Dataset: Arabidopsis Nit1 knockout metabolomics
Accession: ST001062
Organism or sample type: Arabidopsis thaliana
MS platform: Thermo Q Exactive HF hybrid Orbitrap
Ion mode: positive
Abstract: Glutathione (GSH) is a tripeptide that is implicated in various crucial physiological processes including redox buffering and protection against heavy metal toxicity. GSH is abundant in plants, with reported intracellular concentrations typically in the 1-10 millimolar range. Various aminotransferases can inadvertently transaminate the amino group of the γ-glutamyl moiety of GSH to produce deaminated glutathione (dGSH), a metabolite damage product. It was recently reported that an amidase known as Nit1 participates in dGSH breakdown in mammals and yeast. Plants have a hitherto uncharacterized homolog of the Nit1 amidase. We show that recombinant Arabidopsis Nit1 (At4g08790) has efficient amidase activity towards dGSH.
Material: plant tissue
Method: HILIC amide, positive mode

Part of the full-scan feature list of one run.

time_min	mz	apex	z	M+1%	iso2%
4.84	270.2026	1.3e6	-	-	-
4.85	416.4329	4.3e6	-	-	-
4.85	102.8209	3.1e6	-	-	-
4.85	105.4164	3.0e6	-	-	-
4.86	102.8222	2.8e6	-	-	-
4.86	207.2070	1.9e6	-	-	-
4.86	373.1285	3.2e6	1	29	-
4.86	103.8147	2.8e6	-	-	-
4.86	105.4174	2.6e6	-	-	-
4.86	355.1180	1.3e6	-	-	-
4.87	108.1320	1.2e6	-	-	-
4.88	103.8156	3.1e6	-	-	-
4.88	104.3993	3.0e6	-	-	-
4.88	105.1132	2.4e6	-	-	-
4.89	289.1261	1.3e6	-	-	-
4.90	104.1277	3.5e6	-	-	-
4.90	84.0444	1.3e6	-	-	-
4.91	433.1132	7.7e6	1	30	-
4.91	102.1279	7.3e6	-	-	-
4.91	284.1706	5.5e6	1	11	-
4.91	267.1441	4.6e6	1	13	-
4.91	354.1762	2.8e6	-	-	-
4.91	86.0965	2.2e6	-	-	-
4.91	176.1105	2.0e6	-	-	-
4.91	287.0553	1.6e6	-	-	-
4.91	600.2288	1.5e6	1	41	-
4.91	338.1635	1.2e6	-	-	-
4.91	305.1000	1.1e6	-	-	-
4.91	326.1237	4.1e6	1	20	-
4.91	114.0662	2.6e6	-	-	-
4.91	720.5545	2.4e6	1	37	-
4.91	385.1545	2.2e6	-	-	-
4.91	207.0654	1.9e6	-	-	-
4.91	105.1141	1.2e6	-	-	-
4.91	464.1077	1.0e6	-	-	-
4.92	170.1177	2.4e6	-	-	-
4.92	188.1283	1.3e6	-	-	-
4.92	339.1191	1.0e6	-	-	-
4.94	371.1452	6.3e6	1	18	-
4.94	192.0657	3.8e6	-	-	-
4.94	124.1121	3.0e6	-	-	-
4.94	207.1053	2.7e6	-	-	-
4.94	204.0877	2.4e6	-	-	-
4.94	516.1804	2.4e6	1	31	-
4.94	231.1341	2.1e6	-	-	-
4.94	189.0946	1.9e6	-	-	-
4.94	146.0601	1.7e6	-	-	-
4.94	481.1346	1.6e6	-	-	-
4.94	128.1070	1.2e6	-	-	-
4.94	386.1463	1.1e6	-	-	-
4.95	156.1020	1.3e6	-	-	-
4.95	100.0759	8.6e6	1	5	-
4.95	158.0272	5.6e6	-	-	-
4.95	100.1122	2.9e6	-	-	-
4.95	141.0005	1.8e6	-	-	-
4.95	232.1198	1.1e6	-	-	-
4.96	102.1279	7.7e6	1	9	-
4.97	104.3989	1.2e6	-	-	-
4.97	175.1483	1.1e6	-	-	-
4.98	314.1812	2.6e6	1	12	-
4.98	153.1275	2.5e6	-	-	-
4.98	322.1286	1.1e6	-	-	-
4.99	177.0660	2.8e6	-	-	-
5.00	104.3998	5.1e6	-	-	-
5.00	103.8152	5.0e6	-	-	-
5.00	207.2069	3.7e6	-	-	-
5.01	102.8207	3.6e6	-	-	-
5.01	416.4230	2.3e6	-	-	-
5.02	105.4164	4.0e6	-	-	-
5.02	478.1237	3.2e6	-	-	-
5.02	60.0810	2.8e6	-	-	-
5.02	138.1278	3.9e6	-	-	-
5.02	102.8217	3.8e6	-	-	-
5.02	218.1033	3.8e6	-	-	-
5.02	436.1227	1.0e6	-	-	-
5.03	416.4424	2.3e6	-	-	-
5.04	108.1320	1.4e6	-	-	-
5.04	270.2026	1.3e6	-	-	-
5.04	526.1922	1.1e6	-	-	-
5.05	570.2183	2.5e6	1	21	-
5.05	108.1321	1.4e6	-	-	-
5.05	373.1285	3.9e6	1	17	-
5.06	355.1177	1.1e6	-	-	-
5.07	104.1270	4.0e6	-	-	-
5.07	116.0706	3.3e6	-	-	-
5.07	104.4006	2.1e6	-	-	-
5.07	474.2336	1.3e6	1	40	-
5.07	188.1282	1.2e6	-	-	-
5.07	70.0652	4.1e6	-	-	-
5.07	377.1608	1.9e6	-	-	-
5.07	393.1345	1.7e6	-	-	-
5.08	364.1717	4.6e6	1	6	-
5.08	399.2161	2.9e6	1	19	-
5.08	400.2365	2.6e6	1	22	-
5.08	85.0761	2.0e6	-	-	-
5.08	600.2292	1.8e6	-	-	-
5.08	191.1432	1.2e6	-	-	-
5.09	130.0652	4.1e6	-	-	-
5.09	160.0851	1.4e6	-	-	-
5.10	175.1152	5.0e6	1	9	-
5.10	158.0724	1.4e6	-	-	-
5.10	92.0369	1.3e6	-	-	-
5.10	83.0605	1.0e6	-	-	-
5.10	100.0758	8.8e6	-	-	-
5.10	516.1803	2.8e6	1	34	-
5.10	111.0917	1.3e6	-	-	-
5.11	72.0809	1.2e6	-	-	-
5.12	433.1131	3.0e6	1	23	-
5.12	159.0784	1.0e6	-	-	-
5.12	496.1057	6.9e6	1	20	10
5.12	206.0510	6.5e6	1	10	4
5.12	116.0707	5.6e6	-	-	-
5.12	140.0707	5.0e6	-	-	-
5.12	479.0792	4.4e6	1	24	8
5.12	205.0432	4.3e6	1	9	-
5.12	117.0574	2.9e6	-	-	-
5.12	513.1325	2.8e6	1	17	-
5.12	176.1106	2.6e6	-	-	-
5.12	558.1909	2.5e6	-	-	-
5.12	177.0482	2.3e6	-	-	-
5.12	319.1445	1.4e6	-	-	-
5.12	147.0553	1.2e6	-	-	-
5.14	196.0462	3.2e6	1	10	-
5.15	401.1294	1.3e6	-	-	-
5.15	204.0876	2.7e6	1	6	-
5.15	124.1122	2.6e6	1	15	-
5.15	481.1348	2.4e6	1	16	11
5.15	464.1082	1.8e6	1	19	5
5.15	353.1712	1.5e6	-	-	-
5.15	124.0870	1.1e6	-	-	-
5.16	102.1279	4.8e6	-	-	-
5.17	249.1158	1.5e6	1	19	-
5.18	293.1168	5.6e6	1	9	4
5.18	144.9823	3.3e6	1	6	44
5.18	301.1397	2.3e6	1	21	-
5.19	302.1237	5.1e6	1	14	-
5.19	506.1661	2.9e6	1	26	-
5.19	326.1236	1.5e6	1	18	-
5.20	208.0827	2.2e6	1	9	10
5.20	212.1131	1.1e6	-	-	-
5.21	158.0272	4.9e6	-	-	-
5.21	163.0604	1.3e6	-	-	-
5.22	209.1538	1.6e6	-	-	-
5.22	133.1012	1.2e6	-	-	-
5.22	513.1195	1.1e6	1	26	-
5.23	254.0847	8.7e6	1	11	4
5.23	416.1376	7.6e6	1	20	3
5.23	132.0478	5.6e6	1	5	-
5.23	520.3402	3.7e6	1	32	-
5.23	457.2072	2.6e6	1	22	-
5.23	191.1431	2.2e6	1	11	-
5.23	284.1342	1.6e6	-	-	-
5.23	525.3637	1.3e6	1	26	-
5.23	474.2338	1.2e6	1	25	-
5.23	92.0370	1.1e6	-	-	-
5.23	213.0364	7.2e6	1	5	8
5.23	252.0902	1.8e6	1	10	-
5.25	308.1342	7.8e6	1	16	2
5.25	162.0550	5.0e6	-	-	-
5.25	117.0574	5.0e6	-	-	-
5.25	166.0725	2.2e6	1	8	-
5.25	145.0497	1.9e6	-	-	-
5.25	85.0285	1.6e6	-	-	-
5.25	97.0285	1.2e6	-	-	-
5.26	153.1275	8.6e6	1	12	-
5.26	289.0920	6.0e6	1	14	-
5.26	127.0391	3.7e6	1	8	-
5.26	518.3246	3.2e6	1	26	-
5.26	118.0652	2.4e6	-	-	-
5.26	73.0649	2.3e6	-	-	-
5.26	177.0482	3.8e6	1	10	-
5.26	558.1911	3.2e6	1	30	7
5.26	147.0554	2.0e6	-	-	-
5.26	189.0482	1.9e6	1	11	-
5.26	145.0524	1.2e6	-	-	-
5.26	99.7805	9.9e5	-	-	-
5.27	479.0793	7.5e6	1	18	8
5.27	205.0432	6.9e6	1	9	4
5.27	513.1330	4.4e6	1	19	6
5.27	319.1444	2.7e6	1	18	-
5.27	96.0444	2.6e6	-	-	-
5.27	99.7784	1.6e6	-	-	-
5.27	381.1119	1.6e6	1	23	-
5.28	153.1275	7.9e6	-	-	-
5.28	368.2282	3.8e6	1	22	-
5.29	162.0948	2.9e6	-	-	-
5.29	448.1816	1.6e6	1	28	-
5.29	404.1952	1.1e6	-	-	-
5.29	383.2180	1.3e6	1	25	-
5.29	269.1022	1.1e6	-	-	-
5.30	113.0710	9.8e5	-	-	-
5.31	162.0948	8.2e6	1	9	4
5.31	96.0445	7.8e6	1	4	-
5.31	324.1478	3.7e6	1	11	5
5.31	105.1105	2.5e6	-	-	-
5.31	193.0896	2.0e6	1	9	-
5.31	175.0789	1.3e6	1	13	-
5.31	428.1601	1.1e6	1	17	-
5.32	130.0500	4.6e6	-	-	-
5.32	102.1279	3.9e6	-	-	-
5.32	118.0652	2.1e6	-	-	-
5.32	170.1177	2.0e6	1	12	-
5.32	314.1812	1.5e6	-	-	-
5.32	350.1271	1.2e6	1	15	-
5.32	394.2077	1.0e6	1	22	-
5.33	208.0827	8.5e6	1	8	8
5.33	370.1357	7.3e6	1	15	9
5.33	346.1500	3.7e6	1	17	-
5.33	66.1156	1.9e6	-	-	-
5.33	190.0720	1.4e6	-	-	-
5.33	467.1192	1.2e6	1	18	-
5.33	110.0965	1.2e6	-	-	-
5.34	169.2572	6.4e6	1	4	-
5.34	520.3403	4.1e6	1	28	-
5.34	68.1296	1.8e6	-	-	-
5.34	496.0932	1.5e6	-	-	-
5.34	513.1211	4.4e6	1	20	9
5.34	84.1260	1.0e6	-	-	-
5.35	496.3403	5.8e6	1	26	4
5.35	287.1241	5.2e6	1	14	-
5.35	146.0635	4.2e6	-	-	-
5.35	516.1716	3.8e6	1	26	6
5.35	170.1401	1.9e6	-	-	-
5.35	294.0975	1.7e6	1	14	-
5.36	464.2131	4.6e6	1	23	-
5.36	181.1224	1.2e6	-	-	-
5.37	239.1504	1.2e6	-	-	-
5.37	88.0506	9.9e5	-	-	-
5.38	298.1500	6.9e6	1	13	5
5.38	518.3246	3.7e6	1	25	-
5.38	92.0370	1.3e6	-	-	-
5.38	807.3457	1.8e6	1	43	18
5.38	303.1054	1.4e6	-	-	-
5.38	174.1127	1.2e6	-	-	-
5.39	232.1294	2.6e6	-	-	-
5.39	84.0445	1.4e6	-	-	-
5.39	419.1339	1.1e6	-	-	-
5.40	134.0812	6.1e6	1	6	-
5.40	88.0758	5.2e6	-	-	-
5.40	81.0448	4.6e6	1	4	-
5.40	310.1473	3.7e6	1	20	-
5.40	191.0486	2.7e6	1	8	-
5.40	520.3403	1.8e6	1	26	-
5.40	61.0399	1.2e6	-	-	-
5.40	252.1089	1.1e6	-	-	-
5.41	363.0688	5.1e6	1	18	4
5.41	247.0749	1.6e6	1	17	-
5.41	439.1350	1.0e6	1	21	-
5.41	102.1278	3.0e6	-	-	-
5.41	144.0656	1.9e6	1	6	-
5.41	703.1488	1.7e6	1	36	13
5.41	719.1225	1.2e6	-	-	-
5.43	138.0914	4.0e6	-	-	-
5.44	130.0500	3.7e6	-	-	-
5.44	531.1284	2.8e6	1	24	-
5.44	385.1246	2.4e6	1	19	-
5.45	175.0391	8.2e6	1	8	-
5.45	89.5264	6.9e6	-	-	-
5.45	147.0441	6.7e6	1	9	-
5.45	399.1402	5.8e6	1	24	3
5.45	499.1054	4.6e6	1	19	-
5.45	91.0543	4.4e6	-	-	-
5.45	89.5282	4.3e6	-	-	-
5.45	119.0493	3.5e6	-	-	-
5.45	340.0791	3.0e6	-	-	-
5.45	366.1776	1.9e6	-	-	-
5.45	234.1238	1.6e6	1	25	-
5.45	482.0788	1.5e6	1	14	-
5.45	316.1391	1.2e6	-	-	-
5.45	807.3450	1.2e6	1	61	-
5.45	326.0635	1.1e6	-	-	-
5.45	473.1404	1.1e6	-	-	-
5.45	89.7772	1.1e6	-	-	-
5.45	154.0863	1.0e6	-	-	-
5.47	133.0608	1.9e6	-	-	-
5.48	161.0995	2.0e6	-	-	-
5.48	225.0758	1.5e6	-	-	-
5.48	174.0552	1.3e6	-	-	-
5.48	125.0711	1.1e6	-	-	-
5.49	253.1284	6.9e6	1	11	-
5.49	96.0809	2.5e6	-	-	-
5.49	126.0663	2.0e6	-	-	-
5.49	120.0656	1.8e6	-	-	-
5.49	399.2164	1.3e6	-	-	-
5.49	115.0503	1.1e6	-	-	-
5.49	270.1550	9.0e6	1	12	-
5.49	287.1240	5.7e6	1	12	-
5.49	414.1617	1.5e6	1	18	-
5.50	344.1165	4.0e6	1	16	-
5.50	145.0496	2.4e6	-	-	-
5.50	130.0976	1.9e6	-	-	-
5.50	85.0285	1.6e6	-	-	-
5.50	199.1887	1.4e6	-	-	-
5.50	97.0285	1.0e6	-	-	-
5.51	182.0636	7.2e6	1	11	4
5.51	163.0602	1.3e6	-	-	-
5.51	402.2128	1.0e6	-	-	-
5.52	146.0635	5.7e6	-	-	-
5.52	96.0808	5.3e6	1	6	-
5.52	453.1033	4.2e6	1	18	13
5.52	229.1072	2.0e6	1	11	-
5.52	436.0766	1.7e6	1	18	-
5.52	252.0868	1.0e6	-	-	-
5.52	647.2716	4.0e6	1	37	8
5.52	412.1604	1.4e6	-	-	-
5.52	406.1711	1.4e6	-	-	-
5.52	395.1311	1.2e6	1	20	-
5.52	328.1603	1.1e6	-	-	-
5.53	148.0791	5.6e6	1	6	-
5.53	532.2182	4.1e6	1	31	6
5.53	191.1431	3.7e6	1	13	-
5.53	310.1321	1.7e6	-	-	-
5.53	116.1071	1.4e6	-	-	-
5.53	457.2068	1.3e6	-	-	-
5.54	352.1969	1.8e6	-	-	-
5.54	544.2758	2.5e6	-	-	-
5.54	159.0514	1.1e6	-	-	-
5.54	84.0809	1.1e6	-	-	-
5.55	407.2026	1.7e6	-	-	-
5.55	90.5343	1.2e6	-	-	-
5.56	301.1584	3.5e6	1	16	-
5.56	127.1231	3.3e6	-	-	-
5.56	74.0713	1.9e6	-	-	-
5.56	245.1499	1.8e6	-	-	-
5.57	87.0742	2.5e6	-	-	-
5.57	333.1294	4.3e6	1	10	-
5.57	322.1686	3.6e6	-	-	-
5.57	87.8497	1.8e6	-	-	-
5.57	88.3028	1.7e6	-	-	-
5.57	534.4157	1.2e6	1	32	-
5.57	178.0503	1.1e6	-	-	-
5.57	233.1322	1.0e6	-	-	-
5.58	307.1225	1.5e6	-	-	-
5.58	461.1446	1.1e6	-	-	-
5.59	87.8486	3.3e6	-	-	-
5.59	88.3037	3.2e6	-	-	-
5.59	283.2383	1.3e6	-	-	-
5.61	131.0947	1.7e6	-	-	-
5.61	614.2449	1.0e6	-	-	-
5.61	538.1328	1.0e6	-	-	-
5.62	313.0323	4.5e6	1	15	-
5.62	320.1343	1.7e6	1	16	-
5.62	396.0584	1.2e6	-	-	-
5.62	147.0446	1.0e6	-	-	-
5.62	297.0584	8.0e6	1	13	-
5.62	374.0765	3.8e6	1	14	14
5.62	212.0234	2.7e6	-	-	-
5.62	312.1291	2.3e6	1	13	-
5.62	145.0497	2.2e6	-	-	-
5.62	363.0690	1.7e6	-	-	-
5.63	158.0813	7.3e6	-	-	-
5.63	379.0430	4.9e6	1	16	7
5.63	156.1133	4.1e6	1	9	-
5.63	287.1104	3.9e6	1	14	-
5.63	303.0844	3.2e6	1	12	7
5.63	368.1919	2.9e6	1	14	-
5.63	229.1073	2.6e6	1	17	-
5.63	85.0285	1.2e6	-	-	-
5.63	491.1665	1.2e6	-	-	-
5.64	100.0758	9.1e6	-	-	-
5.64	161.0632	2.2e6	1	9	44
5.64	118.0863	1.9e6	-	-	-
5.64	298.1150	1.7e6	-	-	-
5.64	386.1448	1.3e6	1	20	-
5.64	310.1863	1.1e6	-	-	-
5.64	363.1089	1.1e6	-	-	-
5.65	466.2934	4.8e6	1	23	-
5.65	219.1528	4.0e6	1	10	-
5.65	179.0738	3.2e6	1	7	-
5.65	129.1023	2.4e6	-	-	-
5.65	345.1297	1.2e6	1	11	-
5.65	452.1300	1.7e6	-	-	-
5.65	430.1568	1.5e6	-	-	-
5.65	92.0369	1.1e6	-	-	-
5.65	452.1698	1.0e6	-	-	-
5.66	187.1555	1.5e6	1	13	-
5.67	113.0476	3.2e6	-	-	-
5.67	268.1039	2.1e6	-	-	-
5.67	490.2287	1.9e6	1	28	-
5.67	534.2341	1.9e6	1	33	-
5.67	584.2329	1.6e6	1	31	-
5.67	338.1238	1.2e6	-	-	-
5.67	146.9804	1.1e6	-	-	-
5.67	500.1767	1.1e6	-	-	-
5.67	611.2198	1.7e6	-	-	-
5.68	224.0911	3.1e6	-	-	-
5.68	95.0241	1.6e6	-	-	-
5.69	614.2449	1.8e6	1	55	-
5.70	457.2072	8.1e6	1	24	5
5.70	568.2506	4.1e6	1	27	-
5.70	191.1431	2.5e6	1	19	-
5.70	516.1804	1.9e6	1	31	-
5.70	439.1966	1.8e6	1	37	-
5.70	120.1020	1.6e6	-	-	-
5.70	436.2234	1.3e6	1	26	-
5.71	250.1287	5.5e6	1	13	-
5.71	74.0601	5.1e6	-	-	-
5.71	208.0640	2.3e6	-	-	-
5.71	237.1124	1.9e6	1	16	-
5.71	473.2021	1.4e6	1	21	-
